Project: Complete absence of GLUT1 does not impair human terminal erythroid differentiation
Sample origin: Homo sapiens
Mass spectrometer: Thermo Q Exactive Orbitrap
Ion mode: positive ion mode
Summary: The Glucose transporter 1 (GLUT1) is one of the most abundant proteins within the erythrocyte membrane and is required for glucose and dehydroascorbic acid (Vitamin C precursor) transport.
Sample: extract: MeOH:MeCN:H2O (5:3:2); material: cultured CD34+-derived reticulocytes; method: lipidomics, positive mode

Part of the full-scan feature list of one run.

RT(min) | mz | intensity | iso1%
0.11 | 198.1853 | 8.8e3 | -
0.13 | 258.1702 | 8.6e3 | -
0.18 | 201.1123 | 8.3e3 | -
0.33 | 332.9119 | 2.1e5 | -
0.33 | 326.0141 | 1.9e5 | -
0.33 | 283.0188 | 1.7e5 | -
0.33 | 364.8601 | 1.5e5 | -
0.35 | 400.9412 | 2.1e5 | -
0.35 | 450.0184 | 1.9e5 | -
0.35 | 227.1157 | 1.7e5 | -
0.35 | 384.9666 | 1.6e5 | -
0.35 | 309.1461 | 1.5e5 | -
0.35 | 395.2055 | 1.3e5 | -
0.35 | 378.9590 | 1.3e5 | -
0.35 | 360.9583 | 1.2e5 | -
0.35 | 148.0605 | 1.1e5 | -
0.35 | 567.9427 | 1.1e5 | -
0.38 | 348.0705 | 1.9e5 | -
0.38 | 397.1412 | 1.4e5 | -
0.38 | 493.2998 | 1.3e5 | -
0.38 | 551.9685 | 1.3e5 | -
0.38 | 247.0040 | 1.1e5 | -
0.38 | 439.1883 | 1.0e5 | -
0.40 | 175.1190 | 2.1e5 | -
0.40 | 212.0432 | 2.1e5 | -
0.40 | 267.1229 | 2.0e5 | -
0.40 | 225.1300 | 1.7e5 | -
0.40 | 252.1631 | 1.4e5 | -
0.40 | 613.1593 | 1.3e5 | -
0.40 | 545.9592 | 1.2e5 | -
0.40 | 299.1573 | 1.0e5 | -
0.40 | 505.1990 | 9.3e4 | -
0.40 | 130.0864 | 7.8e4 | -
0.40 | 170.0943 | 6.6e4 | -
0.42 | 437.1315 | 2.0e5 | -
0.42 | 147.1128 | 1.8e5 | -
0.42 | 421.1572 | 1.3e5 | -
0.42 | 266.1518 | 1.0e5 | -
0.42 | 140.0683 | 8.9e4 | -
0.42 | 219.1017 | 8.7e4 | -
0.42 | 261.1096 | 8.1e4 | -
0.42 | 168.9897 | 7.7e4 | -
0.42 | 357.1224 | 7.3e4 | -
0.42 | 272.0179 | 6.9e4 | -
0.42 | 221.1173 | 6.0e4 | -
0.44 | 221.0343 | 1.8e5 | -
0.44 | 457.1988 | 1.1e5 | -
0.44 | 235.1334 | 7.0e4 | -
0.44 | 341.0036 | 7.0e4 | -
0.44 | 243.0264 | 4.8e4 | -
0.44 | 266.2339 | 4.0e4 | -
0.44 | 136.0618 | 3.4e4 | -
0.44 | 487.1883 | 3.2e4 | -
0.46 | 209.1025 | 6.1e4 | -
0.46 | 229.0474 | 5.6e4 | -
0.46 | 441.2244 | 3.8e4 | -
0.46 | 158.0404 | 3.1e4 | -
0.48 | 467.2043 | 7.4e4 | -
0.48 | 310.2011 | 5.9e4 | -
0.48 | 329.1497 | 5.2e4 | -
0.48 | 563.9221 | 5.2e4 | -
0.48 | 156.0789 | 4.8e4 | -
0.48 | 426.9858 | 3.3e4 | -
0.53 | 699.4061 | 1.4e5 | -
0.53 | 154.1202 | 1.1e5 | -
0.53 | 239.1265 | 1.0e5 | -
0.53 | 425.1361 | 8.6e4 | -
0.53 | 395.9035 | 2.2e4 | -
0.55 | 140.1046 | 1.2e5 | -
0.55 | 262.9820 | 8.7e4 | -
0.55 | 235.1857 | 7.8e4 | -
0.55 | 362.9572 | 5.1e4 | -
0.55 | 146.0812 | 2.4e4 | -
0.55 | 135.0839 | 2.2e4 | -
0.55 | 186.1490 | 2.0e4 | -
0.57 | 179.1068 | 1.2e5 | -
0.57 | 233.0546 | 5.1e4 | -
0.57 | 240.9755 | 3.2e4 | -
0.57 | 241.0360 | 3.2e4 | -
0.59 | 223.0637 | 2.1e5 | -
0.59 | 278.1878 | 9.5e4 | -
0.59 | 329.0068 | 7.2e4 | -
0.59 | 341.1751 | 6.9e4 | -
0.59 | 439.3645 | 6.8e4 | -
0.59 | 362.7589 | 6.5e4 | -
0.59 | 295.2268 | 6.3e4 | -
0.59 | 281.1748 | 6.1e4 | -
0.59 | 277.2161 | 4.2e4 | -
0.59 | 335.2196 | 3.6e4 | -
0.59 | 279.1933 | 3.5e4 | -
0.61 | 300.1988 | 1.2e5 | -
0.61 | 724.5104 | 4.6e4 | -
0.61 | 132.1020 | 2.1e4 | -
0.63 | 319.1494 | 2.1e5 | -
0.63 | 376.1416 | 2.1e5 | -
0.63 | 519.1136 | 2.1e5 | -
0.63 | 377.1634 | 2.0e5 | -
0.63 | 223.1328 | 1.8e5 | -
0.63 | 358.1688 | 1.6e5 | -
0.63 | 361.1859 | 1.5e5 | -
